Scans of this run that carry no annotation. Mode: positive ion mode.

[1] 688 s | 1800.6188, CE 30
[
95.0855 <7>
101.4194 <3>
304.1974 <8>
605.5479 <6>
627.5301 <7>
885.7915 <14>
886.7928 <13>
911.8036 <100>
912.8069 <96>
937.8181 <28>
938.8254 <32>
]

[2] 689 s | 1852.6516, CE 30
[
81.0698 <11>
83.0854 <4>
95.0854 <12>
304.2203 <16>
627.5317 <7>
656.5756 <5>
911.8002 <48>
912.8038 <37>
937.8190 <100>
938.8239 <92>
963.8339 <87>
964.8383 <87>
989.8398 <11>
990.8480 <17>
]

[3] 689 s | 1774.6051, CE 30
[
95.0858 <3>
304.2206 <11>
579.5311 <3>
885.7880 <47>
886.7896 <52>
911.8027 <100>
912.6091 <4>
912.8081 <86>
]

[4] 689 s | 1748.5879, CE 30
[
101.1957 <5>
127.7243 <5>
134.7677 <5>
138.0385 <5>
158.7169 <4>
224.8809 <5>
304.2180 <22>
369.7029 <4>
596.1257 <5>
601.5178 <6>
830.2326 <5>
885.7885 <100>
886.7911 <90>
1405.0273 <5>
]

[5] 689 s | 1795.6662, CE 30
[
81.0698 <17>
83.0855 <16>
85.1012 <14>
95.0854 <31>
304.2222 <22>
577.5234 <13>
579.5352 <25>
580.5393 <13>
605.5521 <100>
606.5562 <51>
607.5648 <49>
608.5692 <27>
633.5837 <30>
634.5814 <12>
]

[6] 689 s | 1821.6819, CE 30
[
71.0857 <16>
81.0699 <30>
95.0854 <42>
97.1011 <15>
109.1007 <15>
304.2008 <48>
579.5292 <14>
605.5485 <100>
606.5551 <50>
607.5629 <40>
631.5638 <35>
633.5812 <57>
634.5801 <33>
659.5915 <17>
]

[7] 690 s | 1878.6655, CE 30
[
70.0947 <11>
77.5384 <11>
304.2231 <52>
552.5668 <14>
710.8430 <14>
937.8045 <61>
938.8117 <71>
963.8414 <80>
964.8438 <100>
989.8544 <78>
990.8486 <82>
1170.4518 <12>
1598.3254 <13>
1821.3529 <12>
]

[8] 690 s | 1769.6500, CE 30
[
71.0857 <18>
85.1011 <21>
95.0855 <25>
97.1013 <17>
109.1012 <19>
256.5697 <13>
304.2045 <66>
562.1486 <14>
579.5336 <87>
580.5325 <51>
605.5501 <100>
606.5467 <37>
607.5638 <66>
608.5677 <53>
]

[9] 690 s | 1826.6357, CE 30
[
85.1011 <4>
95.0855 <3>
104.3097 <3>
304.1967 <7>
627.5335 <7>
653.5454 <3>
911.8043 <56>
912.8074 <56>
937.8199 <100>
938.6125 <4>
938.8224 <99>
963.8371 <23>
964.8425 <21>
1640.7609 <3>
]

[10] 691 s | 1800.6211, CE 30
[
81.0699 <4>
95.0855 <6>
304.2225 <17>
605.5519 <4>
606.5529 <4>
627.5267 <4>
713.7956 <4>
713.9159 <4>
885.7871 <5>
886.7852 <10>
911.7999 <100>
912.8064 <97>
937.8137 <29>
938.8265 <24>
]

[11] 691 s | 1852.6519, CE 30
[
144.6928 <7>
261.4127 <9>
283.5305 <8>
304.2067 <48>
673.7488 <8>
911.8014 <43>
912.7961 <29>
937.8142 <64>
938.8193 <52>
963.8359 <88>
964.8414 <100>
989.8411 <28>
990.8557 <16>
]

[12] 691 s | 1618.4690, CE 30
[
118.8697 <18>
138.1885 <26>
244.4125 <19>
304.1932 <47>
325.4311 <20>
328.1204 <19>
347.1574 <19>
442.8062 <21>
702.8438 <20>
710.8853 <25>
761.1907 <19>
911.8052 <100>
912.8085 <75>
947.0524 <19>
]

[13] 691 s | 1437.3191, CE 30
[
77.8755 <7>
89.9897 <7>
304.1954 <17>
304.2312 <9>
361.3063 <100>
362.3099 <30>
593.0805 <9>
729.6575 <11>
829.6748 <7>
927.1722 <8>
1029.9828 <10>
]

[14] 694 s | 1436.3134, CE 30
[
81.0691 <4>
361.3073 <27>
362.3112 <9>
729.6520 <97>
730.6550 <100>
]

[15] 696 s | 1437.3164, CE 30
[
81.0689 <4>
361.3075 <19>
362.3104 <6>
369.3520 <3>
729.6520 <100>
730.6550 <95>
]

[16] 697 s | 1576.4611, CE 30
[
116.7050 <9>
139.6818 <11>
141.6824 <10>
190.1125 <12>
208.5993 <11>
304.2137 <44>
321.6364 <10>
322.5261 <11>
370.2305 <13>
710.7203 <13>
869.7898 <80>
870.7955 <100>
]

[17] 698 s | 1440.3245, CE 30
[
174.8199 <8>
204.2288 <9>
304.2084 <41>
361.3074 <10>
702.3495 <11>
729.6528 <11>
730.6504 <55>
731.6544 <100>
732.6614 <77>
733.6625 <12>
1089.4625 <10>
1419.3328 <8>
]

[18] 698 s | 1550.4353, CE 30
[
109.9115 <11>
110.3770 <10>
122.3003 <10>
123.6916 <11>
152.0893 <11>
279.9803 <11>
304.1924 <24>
416.2889 <11>
843.7717 <70>
844.7778 <100>
844.9378 <12>
915.5730 <14>
970.9094 <11>
1280.0001 <11>
]

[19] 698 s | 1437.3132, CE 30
[
81.0689 <4>
361.3073 <18>
362.3112 <6>
729.6518 <98>
730.6550 <100>
]

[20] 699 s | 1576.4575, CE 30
[
92.3441 <13>
92.6788 <12>
93.9735 <13>
127.3849 <14>
155.1415 <13>
183.6912 <12>
304.2002 <64>
387.2156 <12>
509.6507 <14>
869.7841 <95>
870.8062 <100>
938.0826 <13>
1169.1118 <14>
1311.8245 <13>
]

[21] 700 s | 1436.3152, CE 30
[
81.0689 <4>
361.3075 <19>
362.3099 <6>
729.6520 <100>
730.6548 <96>
]

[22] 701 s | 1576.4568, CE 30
[
78.7838 <24>
81.3217 <26>
82.6286 <26>
104.8679 <24>
144.0066 <27>
168.0901 <26>
176.7617 <30>
304.1942 <100>
365.2336 <31>
372.5990 <31>
630.5045 <29>
869.7864 <51>
870.7913 <61>
966.6103 <28>
]

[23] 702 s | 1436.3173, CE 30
[
304.2121 <15>
361.3060 <20>
729.5245 <5>
729.6531 <100>
730.6550 <94>
756.1910 <4>
]

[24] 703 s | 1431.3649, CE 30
[
80.9355 <8>
84.0238 <7>
304.1923 <18>
304.2304 <17>
307.1673 <7>
369.3513 <100>
370.3562 <19>
374.3404 <8>
]

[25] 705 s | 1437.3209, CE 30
[
210.8023 <7>
304.1977 <32>
361.3048 <7>
362.3109 <9>
389.0898 <7>
389.9122 <6>
407.6988 <7>
485.1074 <8>
594.6707 <7>
729.6501 <99>
730.6545 <100>
1308.2072 <6>
]

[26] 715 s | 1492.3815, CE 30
[
304.2007 <52>
383.4546 <10>
390.1630 <11>
656.8414 <11>
710.9162 <14>
757.6824 <100>
757.8143 <12>
758.6879 <73>
902.4971 <13>
1287.3264 <12>
]

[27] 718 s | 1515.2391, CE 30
[
81.0701 <14>
93.0707 <13>
95.0858 <17>
107.0859 <12>
197.0811 <100>
304.2216 <50>
603.5428 <16>
712.0001 <19>
951.8475 <12>
]

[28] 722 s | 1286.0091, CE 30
[
142.8842 <2>
304.2300 <2>
917.4556 <2>
917.6637 <64>
1286.0073 <100>
]

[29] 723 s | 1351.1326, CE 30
[
88.1122 <100>
304.2217 <9>
]

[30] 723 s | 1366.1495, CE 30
[
102.1278 <100>
135.0572 <4>
304.2077 <21>
641.6666 <4>
753.4283 <4>
771.4109 <5>
]

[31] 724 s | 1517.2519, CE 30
[
71.4514 <17>
72.3368 <14>
75.9654 <15>
79.1786 <16>
129.3309 <17>
129.9787 <16>
188.1771 <18>
192.1650 <14>
197.0806 <100>
258.5469 <16>
298.3858 <19>
304.1927 <40>
304.2331 <28>
642.4193 <18>
]

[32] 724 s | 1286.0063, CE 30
[
131.1358 <2>
142.8848 <3>
304.2076 <8>
555.7764 <2>
710.8513 <2>
917.4576 <2>
917.6619 <56>
1286.0059 <100>
]

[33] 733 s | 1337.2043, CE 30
[
80.9198 <2>
96.0578 <2>
120.9386 <3>
304.2151 <13>
822.6024 <3>
953.0023 <2>
1337.2097 <100>
]

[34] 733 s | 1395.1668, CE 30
[
80.9479 <100>
290.2069 <3>
304.2042 <19>
684.7215 <3>
710.8763 <4>
1229.5803 <4>
1337.2119 <4>
]

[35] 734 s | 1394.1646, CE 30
[
70.0575 <4>
80.9479 <100>
166.9270 <4>
201.9434 <5>
235.9359 <4>
304.2043 <19>
342.9997 <4>
349.9455 <4>
455.7065 <4>
755.7424 <4>
1050.3118 <5>
]

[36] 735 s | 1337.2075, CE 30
[
304.2052 <67>
606.1573 <13>
1147.2251 <20>
1337.2111 <100>
]

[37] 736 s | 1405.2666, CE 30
[
103.1203 <2>
156.1353 <4>
304.2090 <13>
362.1343 <3>
1405.2686 <100>
]

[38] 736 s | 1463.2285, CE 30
[
80.9479 <100>
277.6962 <4>
304.2076 <23>
375.3616 <4>
389.1644 <5>
492.7065 <4>
1116.5063 <5>
]

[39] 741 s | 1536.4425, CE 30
[
79.0542 <30>
81.0699 <100>
93.0699 <12>
95.0855 <63>
107.0856 <35>
109.1014 <49>
119.0852 <13>
121.1008 <47>
123.1168 <24>
133.1013 <12>
135.1171 <14>
149.1327 <40>
163.1485 <12>
304.2208 <26>
]

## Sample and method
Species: Homo sapiens
Acquired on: Thermo Q Exactive HF hybrid Orbitrap
Study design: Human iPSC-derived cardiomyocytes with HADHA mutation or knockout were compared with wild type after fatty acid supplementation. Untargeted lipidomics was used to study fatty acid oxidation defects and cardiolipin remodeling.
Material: iPSC-derived cardiomyocytes
Mass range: highmz
Genotype: HADHA mutant
Method: reversed phase C18, positive mode
Time: 12 days
Treatment: fatty acid supplementation
Project: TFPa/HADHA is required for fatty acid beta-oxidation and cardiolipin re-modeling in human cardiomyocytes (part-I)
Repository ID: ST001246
